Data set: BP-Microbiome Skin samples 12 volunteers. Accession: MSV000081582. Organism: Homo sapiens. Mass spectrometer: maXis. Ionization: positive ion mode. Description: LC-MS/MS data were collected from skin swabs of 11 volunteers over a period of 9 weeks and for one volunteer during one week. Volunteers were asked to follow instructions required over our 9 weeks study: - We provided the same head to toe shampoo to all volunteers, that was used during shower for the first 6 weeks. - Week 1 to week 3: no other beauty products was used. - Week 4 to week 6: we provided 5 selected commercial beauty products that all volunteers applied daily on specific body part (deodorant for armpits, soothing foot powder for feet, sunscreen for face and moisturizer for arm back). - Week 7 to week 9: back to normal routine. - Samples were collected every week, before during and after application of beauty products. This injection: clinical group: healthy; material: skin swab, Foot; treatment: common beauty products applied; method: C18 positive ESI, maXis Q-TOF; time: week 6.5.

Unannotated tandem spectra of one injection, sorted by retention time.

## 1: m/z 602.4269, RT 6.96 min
# Large (above 50% of base peak)
97.068, 106.079, 126.101, 133.082, 217.120, 221.140, 389.979, 503.319, 531.410, 565.229, 587.362, 594.907, 599.417, 602.426

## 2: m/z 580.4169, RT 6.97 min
# Large (above 50% of base peak)
124.084, 133.085, 295.701, 427.211, 571.908
# Medium (15-50%)
89.063, 111.075, 178.122, 223.152, 374.342, 503.284, 564.407, 574.869, 578.717

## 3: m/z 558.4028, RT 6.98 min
# Large (above 50% of base peak)
125.096, 159.122, 169.161, 192.050, 243.151, 254.140, 265.165, 266.193, 439.110, 445.232, 450.278, 458.780, 539.409, 549.880

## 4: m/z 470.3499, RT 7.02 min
# Large (above 50% of base peak)
133.087, 177.112, 461.837, 462.340, 464.821
# Medium (15-50%)
85.104, 99.118, 117.095, 166.088, 309.253, 340.210, 362.231, 453.824, 462.844

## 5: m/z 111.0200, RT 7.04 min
# Large (above 50% of base peak)
98.512, 99.513
# Medium (15-50%)
99.531, 100.014, 106.610, 108.517

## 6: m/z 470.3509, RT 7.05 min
# Large (above 50% of base peak)
89.060, 133.086, 142.938, 362.218, 373.212, 461.843
# Medium (15-50%)
99.117, 111.069, 210.124, 221.139, 232.141, 362.729, 386.473, 462.839

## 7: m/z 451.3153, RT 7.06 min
# Large (above 50% of base peak)
177.111, 232.134, 340.704, 369.300
# Medium (15-50%)
89.059, 124.075, 166.094, 188.105, 221.137, 341.214, 345.234, 351.696, 370.303, 449.255

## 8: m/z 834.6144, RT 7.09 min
# Large (above 50% of base peak)
834.611
# Medium (15-50%)
90.061, 91.074, 107.969, 117.089, 133.086, 189.111, 209.116, 227.245, 291.206, 323.157, 433.293, 451.970, 816.718

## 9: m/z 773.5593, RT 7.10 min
# Large (above 50% of base peak)
223.161, 255.232, 773.565
# Medium (15-50%)
89.060, 134.998, 141.092, 177.101, 183.117, 227.137, 267.179, 319.176, 372.175, 547.342, 770.499

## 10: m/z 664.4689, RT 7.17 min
# Large (above 50% of base peak)
664.467
# Medium (15-50%)
89.057, 149.097, 155.105, 184.069, 247.169, 296.191, 331.203, 348.284, 374.219, 413.322, 647.388, 661.528, 662.549

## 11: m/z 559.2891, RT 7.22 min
# Large (above 50% of base peak)
559.289
# Medium (15-50%)
541.505
# Small (below 15%)
121.099, 245.136, 277.189, 349.127, 371.321, 383.300, 385.317, 401.686, 466.399, 479.398, 542.502, 542.831

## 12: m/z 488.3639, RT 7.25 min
# Large (above 50% of base peak)
488.361
# Small (below 15%)
83.050, 112.085, 153.084, 191.106, 200.159, 222.114, 260.160, 317.155, 332.159, 355.286, 381.207, 456.785, 470.365

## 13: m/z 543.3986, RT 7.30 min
# Large (above 50% of base peak)
89.060, 124.081, 133.086, 534.891, 535.884, 543.397
# Medium (15-50%)
177.113, 232.132, 437.791, 526.860, 535.388, 536.396, 537.351, 540.454

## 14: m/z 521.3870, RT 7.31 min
# Large (above 50% of base peak)
89.058, 90.061, 133.089, 243.154, 414.769, 512.883, 513.374, 513.867
# Medium (15-50%)
242.138, 348.990, 415.266, 507.489, 515.348, 515.847

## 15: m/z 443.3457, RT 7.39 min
# Large (above 50% of base peak)
311.292, 312.305, 443.343
# Medium (15-50%)
80.053, 107.083, 133.095, 215.188, 227.047, 249.154, 299.195, 301.206, 347.312, 372.014, 380.346

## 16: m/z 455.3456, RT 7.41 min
# Large (above 50% of base peak)
113.130, 133.088, 221.141, 276.226, 340.201, 348.733, 350.659, 351.200
# Medium (15-50%)
177.113, 211.238, 245.098, 318.193, 340.720, 426.312

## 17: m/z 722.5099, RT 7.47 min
# Large (above 50% of base peak)
722.510
# Small (below 15%)
102.066, 104.038, 133.083, 136.123, 146.099, 174.140, 195.982, 208.020, 457.252, 619.323, 677.482, 718.569, 719.557

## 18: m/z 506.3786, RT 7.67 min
# Large (above 50% of base peak)
89.061, 133.086, 177.111, 221.135, 243.151, 392.746, 497.864, 498.366
# Medium (15-50%)
95.086, 102.069, 188.114, 312.752, 500.339, 500.848

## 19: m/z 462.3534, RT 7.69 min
# Large (above 50% of base peak)
89.058, 133.086, 177.110, 351.200, 453.837, 454.342
# Medium (15-50%)
85.099, 144.079, 276.157, 340.209, 340.711, 351.698, 370.291, 456.314

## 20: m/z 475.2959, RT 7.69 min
# Large (above 50% of base peak)
251.048, 307.108, 363.170, 419.230
# Medium (15-50%)
133.086, 137.001, 165.100, 175.015, 199.094, 221.143, 275.150, 363.729, 371.255, 454.747

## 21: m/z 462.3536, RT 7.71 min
# Large (above 50% of base peak)
89.059, 340.214, 454.341
# Medium (15-50%)
133.088, 165.085, 195.120, 221.142, 300.293, 340.715, 349.208, 351.203, 453.843, 454.841, 456.320

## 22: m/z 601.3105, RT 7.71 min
# Large (above 50% of base peak)
601.315
# Medium (15-50%)
135.114, 143.928, 164.070, 247.210, 315.093, 385.821, 398.312, 581.466, 598.310, 598.444, 598.495, 599.440, 599.478

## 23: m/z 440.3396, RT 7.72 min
# Large (above 50% of base peak)
85.101, 89.058, 144.079, 166.088, 177.112, 240.153, 254.146, 265.164, 299.299, 318.187, 318.699, 375.331, 431.828, 432.815

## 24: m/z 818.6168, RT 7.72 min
# Large (above 50% of base peak)
818.620
# Medium (15-50%)
133.086, 221.143, 801.600
# Small (below 15%)
87.044, 89.060, 117.095, 147.098, 169.196, 177.111, 401.072, 487.361, 703.204, 802.651

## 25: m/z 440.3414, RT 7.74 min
# Large (above 50% of base peak)
133.088, 177.122, 329.189
# Medium (15-50%)
107.083, 131.080, 144.073, 216.038, 223.063, 232.125, 243.151, 318.703, 379.808, 385.317, 435.315

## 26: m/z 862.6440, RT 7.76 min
# Large (above 50% of base peak)
512.184, 735.125, 862.646
# Medium (15-50%)
140.067, 177.125, 221.143, 225.110, 226.942, 257.249, 262.924, 302.917, 792.305, 792.579, 853.524

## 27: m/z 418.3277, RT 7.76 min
# Large (above 50% of base peak)
221.137, 271.195, 296.180
# Medium (15-50%)
85.102, 133.084, 170.093, 171.142, 196.868, 216.915, 221.069, 272.804, 299.291, 307.167, 400.324

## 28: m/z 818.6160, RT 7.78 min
# Large (above 50% of base peak)
818.621
# Medium (15-50%)
89.055, 95.055, 131.069, 132.074, 167.107, 422.181, 485.323, 501.288, 559.248, 603.452, 678.455, 774.268, 816.521

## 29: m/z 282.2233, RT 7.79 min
# Large (above 50% of base peak)
282.223
# Medium (15-50%)
134.097, 160.089, 162.906
# Small (below 15%)
181.159, 210.125, 210.900, 211.141, 212.139, 221.117, 224.139, 263.246, 279.830, 280.242

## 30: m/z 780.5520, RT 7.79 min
# Large (above 50% of base peak)
780.550
# Medium (15-50%)
99.117, 144.074, 184.889, 227.161, 265.150, 289.066, 343.136, 442.341, 551.345, 661.429, 744.973, 776.582, 777.600

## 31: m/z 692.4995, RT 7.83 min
# Large (above 50% of base peak)
692.500
# Small (below 15%)
115.039, 134.086, 177.119, 179.110, 203.146, 223.116, 255.273, 313.343, 434.312, 506.312, 548.324, 689.558, 690.484

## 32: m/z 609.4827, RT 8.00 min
# Large (above 50% of base peak)
327.228
# Small (below 15%)
99.044, 133.086, 149.094, 184.903, 327.358, 328.231, 329.230, 369.349, 443.148, 577.507, 595.549, 606.399, 609.474

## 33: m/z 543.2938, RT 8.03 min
# Large (above 50% of base peak)
543.295
# Medium (15-50%)
89.063, 133.091, 140.067, 184.889, 226.116, 240.095, 262.189, 320.129, 320.200, 425.164, 436.274, 452.360, 523.415

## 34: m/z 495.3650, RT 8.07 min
# Large (above 50% of base peak)
495.366
# Medium (15-50%)
111.084, 133.116, 140.069, 183.115, 325.863, 334.321, 341.252, 392.298, 402.140, 437.362, 468.087, 492.346, 492.443

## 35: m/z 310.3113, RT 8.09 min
# Large (above 50% of base peak)
152.156, 271.262, 289.282, 293.286, 310.309
# Medium (15-50%)
95.084, 97.105, 112.119, 135.116, 142.119, 167.140, 240.236, 249.264, 273.251

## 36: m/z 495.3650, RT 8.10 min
# Large (above 50% of base peak)
495.367
# Medium (15-50%)
195.120, 479.389
# Small (below 15%)
118.071, 133.089, 284.193, 296.861, 301.279, 313.276, 343.216, 384.720, 457.380, 457.409, 482.965

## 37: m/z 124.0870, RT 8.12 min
# Large (above 50% of base peak)
124.089
# Medium (15-50%)
123.078, 123.962, 124.031

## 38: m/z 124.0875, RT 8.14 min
# Large (above 50% of base peak)
124.087
# Medium (15-50%)
104.962

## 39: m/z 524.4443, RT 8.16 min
# Large (above 50% of base peak)
175.151, 201.163, 449.340
# Medium (15-50%)
123.116, 133.081, 135.121, 187.159, 199.154, 269.223, 278.212, 380.203, 467.361, 521.367, 521.607

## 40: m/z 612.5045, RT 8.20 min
# Large (above 50% of base peak)
410.752, 593.447, 595.481, 612.497
# Medium (15-50%)
117.094, 221.137, 269.286, 277.179, 291.943, 301.855, 449.320, 497.804, 578.372, 582.803

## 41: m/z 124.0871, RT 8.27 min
# Large (above 50% of base peak)
124.087
# Medium (15-50%)
123.089, 123.962, 124.033

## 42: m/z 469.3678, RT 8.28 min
# Large (above 50% of base peak)
91.051, 123.116, 171.100, 175.152, 177.107, 189.155, 189.174, 193.140, 247.167, 255.222, 257.259, 317.258, 451.351, 452.364

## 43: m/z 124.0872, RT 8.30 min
# Large (above 50% of base peak)
124.087
# Medium (15-50%)
106.929

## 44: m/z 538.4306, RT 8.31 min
# Large (above 50% of base peak)
538.429
# Medium (15-50%)
89.059, 107.967, 177.121, 179.105, 188.101, 249.186, 284.226, 309.170, 311.179, 417.830, 479.332, 493.402, 530.020

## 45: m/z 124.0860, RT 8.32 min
# Large (above 50% of base peak)
124.087
# Medium (15-50%)
123.092

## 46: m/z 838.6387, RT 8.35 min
# Large (above 50% of base peak)
115.130, 175.128, 232.201, 269.250, 276.884, 463.244, 656.972, 745.504, 835.625, 838.627
# Medium (15-50%)
425.303, 433.148, 500.727, 765.656

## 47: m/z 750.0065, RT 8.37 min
# Large (above 50% of base peak)
747.533
# Medium (15-50%)
165.113, 175.131, 195.154, 296.885, 319.734, 334.969, 372.294, 375.932, 438.470, 452.986, 500.656, 748.101, 748.346

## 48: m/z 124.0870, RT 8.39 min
# Large (above 50% of base peak)
124.087
# Medium (15-50%)
75.180

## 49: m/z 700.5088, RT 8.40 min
# Large (above 50% of base peak)
89.061, 133.086, 155.101, 186.127, 213.111, 223.116, 227.950, 263.178, 305.076, 311.295, 426.320, 438.003, 694.999, 698.491

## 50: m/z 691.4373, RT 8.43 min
# Large (above 50% of base peak)
691.441
# Medium (15-50%)
119.095, 171.100, 209.074, 665.473, 671.307, 672.507, 689.447
# Small (below 15%)
153.089, 163.144, 227.131, 650.441, 678.537, 689.493

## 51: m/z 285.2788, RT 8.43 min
# Large (above 50% of base peak)
80.949, 87.040, 89.059, 95.086, 97.099, 103.081, 216.930, 223.954, 238.879, 251.164, 251.914, 273.172, 285.282
# Medium (15-50%)
283.262

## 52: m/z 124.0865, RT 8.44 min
# Large (above 50% of base peak)
124.087
# Medium (15-50%)
123.050, 123.091, 123.971

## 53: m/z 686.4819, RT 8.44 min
# Large (above 50% of base peak)
189.113, 227.128, 397.222, 398.225, 413.216, 653.470, 682.992
# Medium (15-50%)
209.122, 331.243, 415.246, 416.238, 484.373, 669.460, 684.467

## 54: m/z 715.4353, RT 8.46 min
# Large (above 50% of base peak)
715.435
# Medium (15-50%)
233.075, 527.329
# Small (below 15%)
90.977, 163.149, 165.093, 207.106, 231.063, 238.057, 317.120, 459.197, 528.329, 583.417, 713.460

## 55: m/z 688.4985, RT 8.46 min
# Large (above 50% of base peak)
227.129, 415.233
# Medium (15-50%)
171.103, 189.113, 245.137, 397.226, 398.228, 416.239, 483.368, 484.375, 653.470, 654.457, 655.465, 671.483

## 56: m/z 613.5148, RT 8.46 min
# Large (above 50% of base peak)
329.244
# Medium (15-50%)
330.245, 597.558
# Small (below 15%)
93.044, 234.220, 313.283, 329.289, 331.245, 347.254, 355.076, 411.353, 598.566, 599.571, 606.933

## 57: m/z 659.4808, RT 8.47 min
# Large (above 50% of base peak)
134.088, 151.152, 289.167, 313.199, 427.787, 650.971, 657.455
# Medium (15-50%)
327.235, 463.381, 527.316, 622.532, 631.458, 643.488, 653.456

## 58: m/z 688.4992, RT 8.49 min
# Large (above 50% of base peak)
96.089, 159.099, 312.215, 397.219, 485.362, 653.459, 686.539
# Medium (15-50%)
117.086, 148.987, 158.994, 186.118, 483.382, 493.401, 503.355

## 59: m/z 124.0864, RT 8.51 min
# Large (above 50% of base peak)
124.086
# Medium (15-50%)
100.036

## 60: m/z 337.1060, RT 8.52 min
# Large (above 50% of base peak)
337.105
# Medium (15-50%)
80.951, 132.987, 167.075, 200.888, 247.244, 254.143, 298.312, 307.159, 314.918, 319.283, 320.307, 321.225, 335.209

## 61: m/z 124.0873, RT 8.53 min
# Large (above 50% of base peak)
124.088
# Medium (15-50%)
105.952

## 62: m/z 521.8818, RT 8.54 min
# Large (above 50% of base peak)
99.082, 115.112, 175.136, 182.894, 234.186, 272.195, 371.233, 479.406, 490.169, 515.852
# Medium (15-50%)
173.161, 475.146, 503.355, 521.889

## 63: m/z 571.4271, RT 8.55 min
# Large (above 50% of base peak)
89.060, 562.915, 563.410, 565.892, 571.430
# Medium (15-50%)
133.084, 155.101, 177.112, 188.109, 342.340, 380.296, 429.264, 540.495, 566.390

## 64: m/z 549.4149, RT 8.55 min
# Large (above 50% of base peak)
177.112, 199.103, 295.695, 341.303, 519.267, 540.907, 541.404, 543.883
# Medium (15-50%)
113.138, 133.087, 246.140, 283.174, 336.255, 549.410

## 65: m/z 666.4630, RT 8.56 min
# Large (above 50% of base peak)
84.864, 125.094, 132.987, 218.920, 227.032, 227.201, 243.179, 306.011, 409.223, 467.176, 487.238, 523.207, 632.498, 666.458

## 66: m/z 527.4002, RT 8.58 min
# Large (above 50% of base peak)
133.085, 519.393
# Medium (15-50%)
102.074, 134.095, 177.111, 188.103, 309.191, 320.869, 389.194, 395.226, 519.405, 520.877, 521.362, 522.362

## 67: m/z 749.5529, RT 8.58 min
# Large (above 50% of base peak)
99.078, 171.103, 175.132, 214.183, 233.173, 234.187, 248.164, 448.954, 452.977, 486.918, 621.393, 679.457, 740.806, 745.770

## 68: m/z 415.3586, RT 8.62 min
# Large (above 50% of base peak)
415.355
# Medium (15-50%)
107.963, 126.136, 133.097, 164.072, 239.174, 248.922, 282.887, 285.273, 301.145, 329.284, 350.841, 369.793, 383.804

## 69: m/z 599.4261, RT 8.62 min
# Large (above 50% of base peak)
599.435
# Medium (15-50%)
159.119, 195.134, 199.111, 203.052, 247.097, 269.204, 271.266, 361.329, 397.370, 427.967, 432.825, 438.747, 466.888

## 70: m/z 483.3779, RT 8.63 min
# Large (above 50% of base peak)
99.046, 133.102, 141.167, 175.113, 177.115, 191.145, 211.143, 216.921, 276.150, 312.878, 340.712, 359.265, 411.276, 444.324

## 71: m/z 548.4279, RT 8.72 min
# Large (above 50% of base peak)
115.116, 117.090, 186.053, 214.153, 243.185, 299.250, 336.776, 356.790, 537.001
# Medium (15-50%)
212.189, 425.335, 463.372, 539.898, 542.400

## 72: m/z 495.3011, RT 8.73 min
# Large (above 50% of base peak)
239.147, 404.743
# Medium (15-50%)
97.105, 133.088, 161.099, 225.973, 320.876, 326.240, 360.325, 403.816, 429.770, 449.383, 480.386, 482.366

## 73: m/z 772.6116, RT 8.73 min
# Large (above 50% of base peak)
772.610
# Medium (15-50%)
97.077, 133.085, 157.127, 184.897
# Small (below 15%)
109.065, 253.304, 266.170, 368.251, 425.241, 505.292, 562.745, 640.662, 752.413

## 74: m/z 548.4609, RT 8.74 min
# Large (above 50% of base peak)
548.466
# Medium (15-50%)
93.065, 115.114, 147.112, 173.154, 174.161, 214.153, 243.175, 261.208, 350.800, 379.095, 407.298, 537.002, 542.872

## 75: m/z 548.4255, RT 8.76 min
# Large (above 50% of base peak)
99.044, 115.116, 117.963, 216.915, 243.178, 269.736, 270.223, 328.253, 331.210, 332.905, 443.323, 447.283, 480.747, 539.907

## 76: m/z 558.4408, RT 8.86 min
# Large (above 50% of base peak)
558.445
# Medium (15-50%)
190.909, 227.131, 258.204, 261.135, 266.248, 281.262, 284.827, 311.246, 317.175, 352.889, 421.800, 491.421, 556.440

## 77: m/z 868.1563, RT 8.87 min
# Large (above 50% of base peak)
99.080, 102.098, 134.118, 173.152, 174.156, 185.886, 234.169, 467.366, 546.655
# Medium (15-50%)
115.110, 133.091, 236.187, 418.724, 864.110

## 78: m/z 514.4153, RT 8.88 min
# Large (above 50% of base peak)
514.420
# Medium (15-50%)
95.088, 107.965, 159.120, 184.889, 193.123, 209.902, 210.932, 242.851, 260.143, 285.283, 400.706, 402.726, 448.226

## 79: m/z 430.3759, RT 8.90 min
# Large (above 50% of base peak)
123.938, 147.009, 158.965, 409.230, 417.857
# Medium (15-50%)
111.111, 135.079, 177.128, 184.889, 211.144, 226.957, 241.167, 411.361, 430.371

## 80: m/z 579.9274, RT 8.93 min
# Large (above 50% of base peak)
115.111, 117.090, 173.156, 579.923
# Medium (15-50%)
89.031, 101.096, 150.139, 204.170, 231.254, 233.172, 243.175, 283.268, 381.342, 571.420

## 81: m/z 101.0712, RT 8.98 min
# Large (above 50% of base peak)
101.072
# Medium (15-50%)
100.083, 100.511

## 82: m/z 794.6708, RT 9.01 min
# Large (above 50% of base peak)
255.232, 283.262
# Medium (15-50%)
151.010, 177.104, 269.245, 284.266, 311.263, 347.250, 378.310, 407.295, 409.770, 438.656, 492.782, 794.673

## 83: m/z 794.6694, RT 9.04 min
# Large (above 50% of base peak)
255.231, 283.264, 794.680
# Medium (15-50%)
97.105, 167.176, 269.252, 284.259, 309.292, 444.722, 570.249, 601.477, 751.284, 753.515, 791.602

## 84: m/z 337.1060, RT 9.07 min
# Large (above 50% of base peak)
135.116, 337.104
# Medium (15-50%)
81.067, 100.075, 140.067, 151.018, 153.138, 181.153, 190.904, 280.961, 304.305, 319.279, 321.350, 335.260

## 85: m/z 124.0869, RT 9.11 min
# Large (above 50% of base peak)
124.088
# Small (below 15%)
105.948

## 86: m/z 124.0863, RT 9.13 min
# Large (above 50% of base peak)
124.088
# Medium (15-50%)
124.038
# Small (below 15%)
123.097, 123.964, 124.006, 124.115

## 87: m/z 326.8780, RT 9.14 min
# Large (above 50% of base peak)
90.976, 155.115, 158.964
# Medium (15-50%)
98.961, 134.999, 152.910, 240.135, 256.937, 267.196, 280.901, 282.847, 285.182, 289.881, 303.294

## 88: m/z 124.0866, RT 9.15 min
# Large (above 50% of base peak)
124.087
# Small (below 15%)
123.091, 123.962, 124.037

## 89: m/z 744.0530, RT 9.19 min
# Large (above 50% of base peak)
108.083, 115.074, 117.093, 175.135, 233.174, 272.200, 313.198, 361.068, 463.004
# Medium (15-50%)
118.098, 337.750, 491.366, 621.412, 742.196

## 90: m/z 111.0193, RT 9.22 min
# Large (above 50% of base peak)
88.001, 89.001, 97.011, 98.959
# Medium (15-50%)
107.009

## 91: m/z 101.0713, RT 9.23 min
# Large (above 50% of base peak)
101.072
# Medium (15-50%)
80.158
# Small (below 15%)
99.010
